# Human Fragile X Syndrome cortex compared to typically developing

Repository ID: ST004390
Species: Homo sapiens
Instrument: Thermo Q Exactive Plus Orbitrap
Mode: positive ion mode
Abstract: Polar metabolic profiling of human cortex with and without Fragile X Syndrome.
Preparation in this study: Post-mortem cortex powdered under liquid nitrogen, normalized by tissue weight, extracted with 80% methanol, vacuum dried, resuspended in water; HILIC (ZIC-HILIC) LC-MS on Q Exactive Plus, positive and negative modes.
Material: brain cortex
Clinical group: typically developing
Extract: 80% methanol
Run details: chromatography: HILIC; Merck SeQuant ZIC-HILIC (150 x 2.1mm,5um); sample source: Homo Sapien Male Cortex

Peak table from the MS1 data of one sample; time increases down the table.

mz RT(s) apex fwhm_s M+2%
97.992 387 5.7e4 35 -
158.118 387 5.6e4 9 -
217.082 387 5.6e4 14 -
126.055 389 4.2e5 42 -
260.053 389 3.3e5 42 -
217.154 389 1.8e5 19 -
213.084 389 1.3e5 23 -
171.090 389 1.3e5 22 -
786.163 389 1.2e5 26 -
222.108 389 1.1e5 22 -
283.032 389 8.6e4 12 -
192.074 389 8.6e4 12 -
366.058 389 5.0e4 7 -
639.049 390 2.5e5 36 -
109.076 390 2.2e5 19 -
238.012 390 2.0e5 20 -
345.129 390 1.6e5 20 -
221.113 390 1.5e5 26 -
356.218 390 1.1e5 20 -
350.084 390 7.6e4 16 -
196.064 390 7.4e4 20 -
228.171 390 6.8e4 52 -
261.200 390 6.1e4 13 -
638.799 392 3.5e5 32 -
445.181 392 1.8e5 13 -
852.060 392 1.5e5 45 -
268.062 392 8.0e4 14 -
185.184 392 5.4e4 9 -
257.074 393 7.5e5 17 -
270.145 393 4.8e5 29 -
144.982 393 4.3e5 13 -
254.653 393 1.4e5 30 -
193.095 393 1.1e5 66 -
358.160 393 1.0e5 20 -
352.171 393 9.4e4 13 -
397.255 393 8.5e4 22 -
300.202 393 5.8e4 26 -
313.176 393 4.9e4 16 -
175.023 395 7.5e5 19 -
153.041 395 5.5e5 22 -
260.197 395 3.8e5 26 -
162.050 395 3.2e5 19 -
273.048 395 2.9e5 19 -
147.047 395 2.5e5 14 -
127.050 395 1.4e5 19 -
72.075 395 1.2e5 10 -
122.027 395 1.1e5 24 -
271.143 395 1.0e5 34 -
103.051 395 8.4e4 16 -
72.084 395 8.2e4 14 -
72.085 395 7.6e4 10 -
126.103 395 7.5e4 27 -
89.071 395 6.5e4 53 -
243.095 395 6.4e4 23 -
156.042 396 7.0e5 6 -
185.111 396 5.6e5 14 -
118.083 396 4.9e5 16 -
166.072 396 3.9e5 20 -
167.154 396 2.9e5 27 -
238.074 396 2.7e5 22 -
72.084 396 2.3e5 11 -
205.101 396 2.0e5 16 -
281.113 396 1.7e5 32 -
140.068 396 1.6e5 11 -
164.074 396 1.5e5 17 -
118.099 396 1.2e5 16 -
581.263 396 1.2e5 36 -
488.394 396 9.9e4 17 -
212.978 396 9.8e4 16 -
168.069 396 8.9e4 14 -
118.045 396 7.3e4 19 -
292.127 396 7.2e4 19 -
298.161 396 6.5e4 12 -
118.082 398 4.3e5 19 -
479.089 398 3.1e5 14 -
200.184 398 1.5e5 125 -
850.730 398 1.4e5 27 -
158.045 398 7.7e4 22 -
83.086 398 6.5e4 42 -
118.128 398 6.4e4 10 -
257.124 399 6.2e5 32 -
246.108 399 3.9e5 22 -
327.056 399 2.7e5 14 -
219.080 399 1.7e5 22 -
81.045 399 1.4e5 30 -
190.997 399 1.2e5 13 -
187.071 399 1.2e5 13 -
146.081 399 1.0e5 48 -
133.101 399 7.9e4 48 -
188.038 399 7.6e4 43 -
188.092 399 5.6e4 7 -
197.005 400 2.6e5 14 -
638.300 400 1.9e5 36 -
269.111 400 1.8e5 32 -
311.179 400 1.8e5 40 -
144.102 400 1.1e5 30 -
198.974 400 1.0e5 17 -
174.039 400 9.4e4 29 -
176.992 400 8.4e4 16 -
247.074 400 8.3e4 32 -
